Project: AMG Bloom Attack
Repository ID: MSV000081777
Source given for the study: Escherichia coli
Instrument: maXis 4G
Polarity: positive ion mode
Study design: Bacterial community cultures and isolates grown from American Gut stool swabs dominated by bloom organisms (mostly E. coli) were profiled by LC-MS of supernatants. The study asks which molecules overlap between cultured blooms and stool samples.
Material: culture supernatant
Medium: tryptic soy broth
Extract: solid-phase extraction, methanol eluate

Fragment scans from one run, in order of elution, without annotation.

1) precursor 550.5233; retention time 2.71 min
```text
(230.0010 100)
(136.0087 26)
(365.0392 18)
(235.0288 17)
(155.0052 16)
(337.0590 12)
(217.0281 12)
(231.0039 11)
(212.9825 11)
(263.0096 9)
(245.0083 8)
(183.0599 8)
(127.0242 5)
(252.0103 5)
(366.0414 4)
(120.0209 4)
(132.9959 4)
(236.0322 3)
(360.0153 3)
(240.0543 3)
(399.0070 3)
(86.0545 3)
(116.0135 2)
(338.0602 2)
(137.0113 2)
(218.0272 2)
```

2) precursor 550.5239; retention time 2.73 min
```text
(230.0013 100)
(136.0088 29)
(365.0407 21)
(155.0057 20)
(235.0300 18)
(217.0285 14)
(337.0586 12)
(231.0034 11)
(183.0598 10)
(212.9826 10)
(245.0095 9)
(263.0106 9)
(127.0239 5)
(132.9962 4)
(116.0136 4)
(120.0213 4)
(252.0114 4)
(399.0081 4)
(360.0157 4)
(366.0439 3)
(137.0099 3)
(86.0541 3)
(240.0537 3)
(236.0312 2)
(118.9894 2)
(338.0619 2)
(229.0430 2)
(211.0402 2)
```

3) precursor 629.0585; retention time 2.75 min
```text
(328.0627 100)
(629.0578 77)
(183.0594 54)
(155.0053 53)
(627.0477 44)
(229.0434 43)
(127.0246 40)
(383.0435 36)
(86.0542 28)
(217.0274 27)
(215.0336 25)
(211.0431 24)
(120.0215 21)
(213.0202 19)
(245.0078 18)
(512.0366 17)
(329.0691 15)
(230.0010 15)
(116.0122 15)
(244.0113 15)
(326.0500 15)
(399.0091 13)
(284.0002 12)
(231.0557 11)
(475.0627 10)
(425.0179 9)
(286.0372 9)
(201.0267 8)
(173.0454 8)
(195.0146 8)
(230.0420 8)
(342.0141 7)
(384.0456 7)
(413.0767 7)
(484.0544 7)
(302.0027 7)
```

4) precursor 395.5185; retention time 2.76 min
```text
(116.0143 100)
(136.0094 99)
(229.0430 93)
(120.0224 92)
(145.0058 70)
(118.0090 49)
(157.0036 44)
(216.9907 43)
(86.0518 42)
(260.9967 40)
(130.0007 37)
(228.9855 35)
(393.9836 34)
(132.0395 32)
(233.0210 31)
(156.0036 30)
(217.9891 28)
(347.9995 26)
(217.0282 26)
(350.0099 26)
(110.0191 23)
(239.0093 22)
(227.0103 22)
(175.9841 21)
(243.0196 21)
(302.0054 20)
(230.0437 19)
(168.0021 19)
(118.0254 19)
(79.0148 18)
(229.9963 18)
(394.0130 17)
(215.0114 17)
(340.0159 17)
(86.0339 16)
(322.0121 16)
```

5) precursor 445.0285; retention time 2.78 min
```text
(136.0094 100)
(229.0434 62)
(235.0300 55)
(383.0427 52)
(399.0084 30)
(217.0283 25)
(245.0084 25)
(155.0064 20)
(263.0113 17)
(286.0387 16)
(384.0470 14)
(127.0241 12)
(137.0111 12)
(120.0224 12)
(236.0322 9)
(86.0551 8)
(400.0082 5)
(118.9907 5)
(360.0164 5)
(230.0479 5)
(116.0142 5)
(91.0095 4)
(132.0388 4)
(337.0608 4)
(252.0114 3)
(264.0158 3)
(365.0432 3)
(246.0116 3)
(183.0600 3)
(218.0319 3)
(301.9978 3)
(342.0139 3)
(371.0262 2)
(287.0401 2)
(260.9960 2)
```

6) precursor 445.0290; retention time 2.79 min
```text
(136.0093 100)
(235.0301 60)
(229.0435 56)
(383.0432 55)
(399.0104 29)
(245.0087 20)
(217.0279 20)
(263.0127 18)
(155.0057 16)
(286.0376 16)
(137.0121 13)
(384.0465 12)
(127.0244 12)
(120.0226 12)
(236.0319 10)
(400.0095 8)
(86.0543 6)
(230.0474 5)
(118.9902 4)
(360.0147 4)
(246.0113 4)
(116.0135 3)
(264.0154 3)
(183.0615 3)
(218.0299 3)
(254.0276 2)
(260.9979 2)
(91.0089 2)
(132.0365 2)
(342.0172 2)
(337.0598 2)
```

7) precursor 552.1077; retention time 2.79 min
```text
(229.0438 100)
(552.1086 77)
(211.0416 31)
(183.0601 28)
(324.0716 28)
(86.0538 23)
(230.0476 13)
(230.0017 11)
(342.0707 11)
(439.0789 7)
(325.0746 5)
(184.0628 5)
(136.0089 5)
(235.0322 4)
(212.0441 4)
(421.0738 4)
(98.0116 4)
(155.0069 3)
(116.0136 3)
(231.0039 3)
(365.0423 3)
(343.0782 3)
(120.0210 2)
(337.0585 2)
(245.0032 2)
(215.0311 2)
(422.0799 2)
(217.0336 2)
```

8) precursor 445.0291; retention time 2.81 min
```text
(136.0093 100)
(235.0303 62)
(229.0437 56)
(383.0434 54)
(399.0099 25)
(217.0282 23)
(155.0058 23)
(245.0105 21)
(263.0130 17)
(127.0242 13)
(286.0376 13)
(384.0451 12)
(236.0332 11)
(120.0224 11)
(400.0129 9)
(137.0116 8)
(86.0547 6)
(118.9917 5)
(230.0442 5)
(218.0302 5)
(360.0170 4)
(246.0115 4)
(264.0124 3)
(91.0095 3)
(417.0144 3)
(116.0145 2)
(156.0078 2)
(365.0421 2)
(371.0264 2)
(121.0265 2)
(240.0553 2)
```

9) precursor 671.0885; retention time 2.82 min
```text
(473.0477 100)
(474.0504 29)
(217.0285 14)
(120.0228 13)
(245.0099 11)
(671.0859 9)
(279.0353 9)
(263.0113 9)
(376.0434 8)
(125.9941 4)
(229.0447 4)
(171.0679 4)
(244.0111 4)
(360.0168 4)
(86.0551 4)
(475.0540 3)
(377.0421 3)
(195.0201 3)
(296.0534 3)
(218.0303 2)
(459.0378 2)
(98.0122 2)
(342.0161 2)
(167.0364 2)
(230.0020 2)
(199.0463 2)
(169.0517 2)
```

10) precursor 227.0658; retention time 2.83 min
```text
(227.0658 100)
(86.0539 35)
(199.0839 22)
(182.0649 18)
(154.0850 15)
(114.0356 9)
(155.0889 5)
(181.0146 4)
(182.0194 3)
(182.9993 3)
(87.0576 3)
(184.0648 2)
(138.0071 2)
(84.0404 2)
(88.0587 2)
(170.0184 2)
(183.0956 2)
(113.9884 2)
(181.0499 1)
(197.9750 1)
(200.0850 1)
(208.9506 1)
(98.0361 1)
(180.0370 1)
(115.0374 1)
(182.1014 1)
(113.0597 1)
(149.0214 1)
```

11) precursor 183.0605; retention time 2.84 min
```text
(156.0634 100)
(183.0607 29)
(157.0673 25)
(85.0251 8)
(113.9094 8)
(156.0929 8)
(129.0072 8)
(161.0259 8)
(76.9706 7)
(98.9337 7)
(164.9748 6)
(100.0059 5)
(166.9764 5)
(147.9777 4)
```

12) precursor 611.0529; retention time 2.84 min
```text
(244.9952 100)
(173.9821 19)
(287.0124 18)
(583.0450 16)
(197.0330 16)
(169.0513 16)
(86.0542 16)
(296.0543 13)
(395.0755 11)
(245.9975 10)
(120.0226 9)
(259.0310 9)
(229.0450 8)
(199.0482 7)
(217.0274 7)
(455.0435 7)
(344.0165 7)
(342.0166 6)
(584.0426 6)
(171.0676 6)
(230.0027 5)
(101.0212 5)
(195.0180 5)
(226.9938 5)
(425.0605 5)
(116.0135 5)
(295.0462 4)
(84.0032 4)
(492.0819 4)
(354.9898 3)
(367.0947 3)
(170.0544 3)
(215.0351 3)
(297.0576 3)
(242.0332 3)
(208.9904 3)
```

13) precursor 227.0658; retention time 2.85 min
```text
(227.0671 100)
(86.0541 47)
(199.0821 19)
(154.0868 16)
(114.0349 16)
(182.0661 14)
(183.0685 7)
(200.0934 5)
(155.0903 4)
(182.0124 3)
(171.0331 3)
(98.0484 3)
(87.0551 3)
(185.0252 2)
(121.0058 2)
(181.0068 2)
(84.0404 2)
(102.0430 2)
(121.0213 2)
(125.0486 2)
(170.9941 2)
(182.9631 2)
(143.0447 2)
(110.9976 2)
(112.0176 2)
(136.9730 2)
(141.0241 2)
(180.0156 1)
(183.0252 1)
(154.0641 1)
(210.9931 1)
(158.0153 1)
(145.9887 1)
(154.0049 1)
```

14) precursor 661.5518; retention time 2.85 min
```text
(244.9946 100)
(298.0315 26)
(496.0759 21)
(229.0449 21)
(192.0186 19)
(244.0111 19)
(245.9988 17)
(397.0525 15)
(86.0551 15)
(230.0023 14)
(199.0118 13)
(120.0215 13)
(583.0413 12)
(217.0261 10)
(169.0516 9)
(342.0184 9)
(659.0790 9)
(197.0337 8)
(101.0207 8)
(84.0035 8)
(383.0405 8)
(208.9910 8)
(171.0312 7)
(658.0711 7)
(183.0597 7)
(211.0415 7)
(215.0369 7)
(116.0135 7)
(475.5633 7)
(354.9884 7)
(125.9937 7)
(584.0395 6)
(344.0217 6)
(455.0413 6)
(296.0527 6)
(167.0398 5)
```

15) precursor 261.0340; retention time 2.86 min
```text
(261.0327 100)
(120.0228 97)
(86.0550 34)
(233.0536 29)
(188.0531 27)
(216.0365 12)
(234.0570 10)
(170.0229 6)
(121.0264 6)
(103.0034 5)
(217.0371 5)
(105.0155 5)
(148.0026 4)
(143.0192 4)
(112.9775 4)
(188.0158 3)
(119.0159 3)
(98.0090 3)
(91.0086 3)
(183.0268 3)
(114.0350 2)
(205.9947 2)
```

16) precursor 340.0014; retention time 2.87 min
```text
(340.0029 100)
(234.0097 92)
(212.0164 60)
(116.0140 40)
(185.0163 19)
(194.9967 15)
(167.9704 13)
(86.0558 13)
(106.9969 13)
(218.9959 9)
(325.0482 9)
(233.0022 7)
(137.0031 7)
(213.0175 6)
(182.9925 6)
(235.0076 5)
(323.0027 5)
(167.9987 4)
(194.0261 4)
(222.9793 4)
(136.0021 4)
(191.0088 4)
(239.9970 3)
(190.0092 3)
(168.9942 3)
(120.0183 3)
(178.0493 3)
(134.9924 3)
(155.9917 3)
(165.9979 3)
(195.9957 3)
(145.9844 3)
(325.0174 3)
(127.9940 3)
(118.9988 2)
(184.0220 2)
```

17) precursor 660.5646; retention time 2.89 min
```text
(344.0161 100)
(197.0340 43)
(169.0520 37)
(296.0547 27)
(226.9936 25)
(395.0758 24)
(345.0197 20)
(199.0119 19)
(583.0442 18)
(342.0161 16)
(120.0229 15)
(245.0090 13)
(86.0547 13)
(217.0294 12)
(229.0084 12)
(195.0201 11)
(425.0611 11)
(227.9940 8)
(84.0034 8)
(455.0459 7)
(101.0216 7)
(247.0105 6)
(125.9945 6)
(297.0579 6)
(584.0463 6)
(427.0638 6)
(183.0231 6)
(198.0366 5)
(170.0553 5)
(472.0152 5)
(295.0470 5)
(396.0758 5)
(393.0620 5)
(489.0629 4)
(242.0349 4)
(367.0921 4)
```

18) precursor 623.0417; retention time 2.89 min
```text
(229.0446 100)
(212.0009 24)
(281.0146 22)
(606.0214 21)
(440.0390 15)
(395.0020 14)
(308.9969 13)
(230.0481 13)
(607.0220 6)
(86.0542 6)
(156.0278 5)
(441.0413 4)
(167.0009 4)
(245.0069 4)
(623.0401 3)
(447.0110 3)
(492.0116 3)
(120.0225 3)
(217.0305 3)
(343.0258 3)
(183.0614 3)
(396.0079 3)
(184.0199 3)
(423.0173 3)
(194.9824 2)
(136.0091 2)
(239.0268 2)
(282.0167 2)
(326.0522 2)
```

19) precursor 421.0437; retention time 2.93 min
```text
(207.0135 100)
(215.0361 74)
(151.0508 43)
(208.0170 10)
(179.0314 8)
(216.0387 7)
(152.0524 3)
```

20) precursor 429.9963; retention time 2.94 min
```text
(229.0448 100)
(173.9747 27)
(298.9630 20)
(230.0489 9)
(201.9585 7)
(327.0155 5)
(270.9799 4)
(183.0611 4)
(298.0336 3)
(172.0307 3)
(174.9784 2)
(180.0196 2)
```

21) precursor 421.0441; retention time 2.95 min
```text
(207.0140 100)
(215.0356 76)
(151.0507 69)
(179.0340 11)
(208.0186 8)
(216.0383 8)
(152.0540 7)
(169.0517 4)
(130.0046 3)
(116.0177 3)
(120.0216 3)
(136.0332 2)
(135.0248 2)
(156.0004 2)
```

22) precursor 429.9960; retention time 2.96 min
```text
(229.0454 100)
(173.9748 42)
(298.9608 24)
(201.9583 18)
(230.0456 14)
(86.0555 13)
(180.0149 9)
(327.0132 8)
(248.0054 7)
(116.0141 7)
(270.9834 7)
(185.0705 6)
(171.0122 5)
(158.0085 5)
(120.0234 5)
(102.0014 5)
(192.9660 5)
(298.0273 5)
(429.9965 5)
(164.9900 4)
(227.9977 4)
(281.0222 4)
(426.9990 4)
(117.0031 4)
(141.0058 4)
(151.0180 4)
(247.0036 4)
(199.0112 4)
(291.9999 4)
(243.0378 4)
(356.9825 4)
(144.0145 4)
(171.9998 4)
(181.0047 4)
(229.0030 4)
(285.0083 4)
```

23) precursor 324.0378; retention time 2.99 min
```text
(324.0380 100)
(207.0136 23)
(179.0324 23)
(151.0507 8)
(137.0045 6)
(150.0072 5)
(177.9901 4)
(180.0367 3)
(208.0170 3)
(151.0135 2)
(123.0312 2)
(121.0183 2)
(167.0369 1)
(152.0221 1)
(278.0503 1)
(138.0105 1)
(152.0524 1)
(148.9988 1)
(166.0292 1)
(136.0350 1)
(295.0086 1)
(164.0174 1)
(134.9954 1)
(181.0465 1)
(191.9971 1)
(109.0234 1)
(209.0200 1)
(162.0118 1)
```

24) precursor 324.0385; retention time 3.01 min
```text
(324.0382 100)
(179.0326 28)
(207.0153 19)
(151.0507 16)
(137.0056 13)
(177.9988 10)
(150.0057 7)
(121.0204 5)
(180.0353 5)
(208.0172 4)
(151.0131 4)
(278.0518 3)
(167.0389 3)
(229.0493 3)
(138.0106 3)
(109.0240 2)
(301.9738 2)
(292.9737 2)
(181.0445 2)
(283.9754 2)
(120.0245 2)
(244.0145 2)
(122.0247 2)
(194.0259 2)
(165.0252 1)
(95.0139 1)
(123.0337 1)
(129.9979 1)
(139.9817 1)
(152.0547 1)
(169.9682 1)
(149.0012 1)
(278.9793 1)
(132.0095 1)
(267.0636 1)
(164.0159 1)
```

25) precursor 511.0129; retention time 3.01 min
```text
(254.9918 100)
(227.0102 70)
(282.9734 46)
(130.0027 46)
(255.9948 17)
(229.0456 16)
(228.0125 10)
(283.9752 10)
(379.9791 8)
(131.0052 3)
(157.9857 3)
(230.0502 2)
```

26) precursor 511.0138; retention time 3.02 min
```text
(254.9924 100)
(227.0101 53)
(282.9739 47)
(130.0030 25)
(229.0457 20)
(255.9945 18)
(228.0115 8)
(379.9803 8)
(283.9774 7)
(230.0481 3)
(131.0067 2)
(157.9853 2)
```

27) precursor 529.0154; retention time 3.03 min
```text
(254.9921 100)
(227.0102 89)
(282.9745 55)
(130.0036 38)
(229.0466 32)
(255.9945 13)
(228.0124 12)
(379.9813 12)
(283.9756 11)
(157.9849 6)
(230.0473 5)
(131.0063 4)
(380.9807 3)
(127.0253 3)
(209.0102 3)
(183.0611 3)
(134.0331 2)
```

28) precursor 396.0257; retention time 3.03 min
```text
(223.0385 100)
(279.0012 68)
(194.0264 53)
(154.0495 34)
(269.0222 31)
(396.0263 28)
(140.0030 14)
(350.0433 14)
(126.0306 12)
(251.0225 12)
(224.0416 10)
(236.0274 9)
(182.0306 9)
(154.0145 9)
(195.0543 8)
(280.0017 8)
(137.9897 8)
(229.0426 8)
(394.0402 8)
(125.9959 7)
(270.0217 7)
(84.0415 6)
(378.0231 5)
(283.9930 5)
(116.0149 5)
(353.0258 4)
(225.0449 4)
(133.9692 4)
(138.0151 4)
(148.9991 4)
(162.9740 3)
(132.0405 3)
(164.9885 3)
(212.0270 3)
(351.0414 3)
(151.9611 3)
```

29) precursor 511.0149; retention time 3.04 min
```text
(254.9924 100)
(227.0105 51)
(282.9736 47)
(130.0031 24)
(229.0464 22)
(255.9946 14)
(283.9768 9)
(228.0139 7)
(244.9952 6)
(379.9844 5)
(131.0056 2)
(380.9787 2)
```

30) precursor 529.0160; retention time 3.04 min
```text
(254.9924 100)
(227.0105 76)
(282.9738 52)
(229.0468 39)
(130.0030 35)
(255.9940 14)
(228.0134 12)
(283.9771 12)
(379.9801 9)
(155.0072 8)
(230.0479 5)
(131.0074 5)
(157.9854 4)
(134.0337 3)
(116.0182 3)
(380.9821 3)
(282.9276 3)
(302.0096 3)
(127.0251 3)
(126.0281 3)
(209.0113 2)
```

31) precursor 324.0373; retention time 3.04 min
```text
(324.0381 100)
(179.0342 25)
(207.0131 14)
(178.0033 12)
(137.0036 12)
(180.0381 11)
(120.0209 9)
(177.9850 8)
(150.0039 8)
(244.0143 5)
(292.9685 5)
(151.0548 4)
(306.9207 4)
(229.0440 4)
(165.0184 4)
(271.0621 4)
(121.0226 3)
(205.9867 3)
(165.9952 3)
(304.0227 3)
(322.0557 3)
(178.9957 3)
(167.9579 3)
(236.0104 3)
(138.0122 3)
(284.9999 3)
(96.0487 3)
(95.0293 3)
(132.0195 3)
(208.9854 3)
(220.0577 3)
(282.8925 3)
(313.9756 3)
(124.0495 2)
(123.0280 2)
(160.0005 2)
```

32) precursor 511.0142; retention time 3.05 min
```text
(254.9930 100)
(227.0110 43)
(282.9735 38)
(229.0472 26)
(130.0032 22)
(255.9958 18)
(244.9957 9)
(283.9778 8)
(228.0108 8)
(86.0561 6)
(379.9814 5)
(116.0143 5)
(120.0247 5)
(230.0487 4)
(171.0705 4)
(183.0633 3)
(131.0059 3)
(199.0538 3)
(455.0493 3)
(101.0242 2)
(281.0178 2)
```

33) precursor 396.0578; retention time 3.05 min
```text
(212.0184 100)
(229.0474 93)
(353.0318 52)
(223.0383 45)
(154.0130 36)
(126.0307 32)
(325.0493 28)
(213.0205 26)
(194.9980 23)
(279.0003 23)
(185.0156 20)
(86.0543 20)
(354.0352 13)
(269.0215 13)
(186.0231 13)
(151.9986 11)
(230.0463 11)
(280.0460 11)
(166.9926 9)
(251.0288 9)
(394.0554 8)
(183.0615 8)
(184.0089 8)
(194.0314 8)
(116.0150 7)
(222.9783 7)
(350.0330 7)
(224.0438 7)
(154.0490 7)
(192.9848 6)
(153.9909 6)
(308.0295 6)
(144.0112 6)
(197.0121 6)
(214.0182 6)
(129.0071 6)
```

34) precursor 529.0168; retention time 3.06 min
```text
(254.9921 100)
(229.0468 82)
(227.0118 74)
(282.9750 48)
(130.0034 34)
(155.0087 23)
(255.9953 18)
(230.0487 14)
(379.9773 13)
(127.0254 12)
(157.9860 11)
(228.0113 10)
(116.0163 8)
(380.9828 7)
(283.9767 6)
(86.0534 6)
(183.0618 6)
(376.0371 6)
(256.9975 6)
(302.0072 5)
(399.0077 5)
(120.0245 5)
(244.0114 5)
(376.0674 4)
(110.0187 4)
(136.0107 4)
(144.0149 4)
(148.0049 4)
(380.0122 4)
(209.0077 4)
(384.0676 3)
(522.0499 3)
(298.0084 3)
(101.0245 3)
(263.0241 3)
(344.0132 3)
```

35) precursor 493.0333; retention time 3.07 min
```text
(194.0256 100)
(279.0023 97)
(223.0382 57)
(348.0271 29)
(376.0096 28)
(493.0320 22)
(269.0229 21)
(447.0490 19)
(280.0048 17)
(215.0374 12)
(251.0206 10)
(195.0278 9)
(377.0129 8)
(229.0472 8)
(349.0338 7)
(224.0424 7)
(124.0168 6)
(154.0494 6)
(475.0356 5)
(137.9896 4)
(448.0505 4)
(270.0254 3)
(151.9990 3)
(216.0395 2)
(150.9932 2)
```

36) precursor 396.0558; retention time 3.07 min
```text
(229.0470 100)
(212.0201 91)
(353.0299 44)
(126.0310 30)
(154.0123 30)
(354.0367 29)
(325.0522 28)
(279.0009 27)
(194.0249 19)
(223.0351 19)
(230.0487 17)
(213.0058 16)
(394.0682 14)
(116.0127 14)
(185.0122 14)
(194.9974 14)
(140.0430 12)
(210.0034 11)
(224.0397 10)
(130.0062 10)
(154.0501 10)
(94.0217 10)
(280.0439 10)
(303.9500 9)
(280.0086 9)
(195.0302 9)
(254.0017 8)
(376.9992 8)
(120.0188 8)
(148.0413 8)
(233.0207 7)
(86.0564 7)
(219.0100 7)
(253.0972 7)
(158.0115 7)
(187.0512 6)
```

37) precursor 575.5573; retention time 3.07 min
```text
(344.0189 100)
(197.0732 56)
(247.0214 48)
(86.0541 39)
(229.0502 39)
(226.9956 35)
(120.0228 32)
(225.0557 31)
(116.0136 27)
(326.0394 26)
(101.0239 24)
(474.5245 23)
(217.0301 22)
(98.0522 22)
(345.0164 20)
(118.0316 19)
(251.0267 19)
(289.0155 19)
(246.0145 19)
(219.0420 18)
(245.0144 18)
(199.0140 17)
(155.0084 17)
(215.0320 17)
(342.0162 16)
(223.0481 15)
(208.9925 15)
(154.0135 14)
(167.0408 14)
(227.0328 14)
(472.0707 13)
(383.0510 13)
(183.0680 13)
(261.0367 13)
(337.0588 12)
(196.0252 12)
```

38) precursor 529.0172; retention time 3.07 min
```text
(229.0465 100)
(254.9932 53)
(227.0105 46)
(282.9716 25)
(130.0030 24)
(116.0153 20)
(155.0059 15)
(230.0492 13)
(127.0278 13)
(228.0131 13)
(120.0243 12)
(376.0477 11)
(267.0065 9)
(325.0181 9)
(302.0057 8)
(255.9987 8)
(399.0162 8)
(377.0034 6)
(217.0313 6)
(379.9840 6)
(86.0563 5)
(217.0039 5)
(339.0308 5)
(215.0447 5)
(284.0097 5)
(245.0149 5)
(252.9725 5)
(283.9773 5)
(242.9950 5)
(209.0073 4)
(223.0026 4)
(225.0255 4)
(183.0059 4)
(245.0634 4)
(181.0073 4)
(211.0174 4)
```

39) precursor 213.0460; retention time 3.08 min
```text
(213.0459 100)
(97.0165 2)
(198.9869 2)
(86.0521 2)
(98.0130 2)
(194.9851 2)
(156.0301 2)
(160.9539 2)
(170.0262 2)
(166.0513 2)
(98.9922 2)
(100.0285 2)
(168.0571 2)
(110.0197 2)
(153.9900 2)
(169.9940 2)
(176.9248 2)
(188.9511 2)
(102.9223 1)
(153.0617 1)
(154.9955 1)
(185.0640 1)
(200.9622 1)
(179.9480 1)
(139.9832 1)
(153.0118 1)
(169.0562 1)
(170.1165 1)
(148.9818 1)
(88.0352 1)
(184.9867 1)
(187.0339 1)
(144.9975 1)
(157.0081 1)
```

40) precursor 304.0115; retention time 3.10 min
```text
(229.9729 100)
(286.0079 41)
(304.0113 33)
(234.0371 28)
(188.0545 18)
(183.9905 17)
(146.0262 16)
(192.0116 15)
(105.0197 12)
(186.0032 12)
(170.9874 11)
(86.0523 11)
(258.0265 10)
(132.0139 9)
(119.0167 9)
(287.0206 8)
(144.0152 8)
(240.0261 8)
(129.0025 6)
(120.0244 6)
(116.0161 6)
(117.0048 5)
(143.0033 5)
(301.9958 5)
(171.9947 5)
(230.9766 5)
(169.9789 5)
(128.0041 5)
(242.9819 5)
(147.9894 5)
(173.9753 5)
(130.0208 4)
(145.9850 4)
(147.0130 4)
(235.0530 4)
(190.0032 4)
```
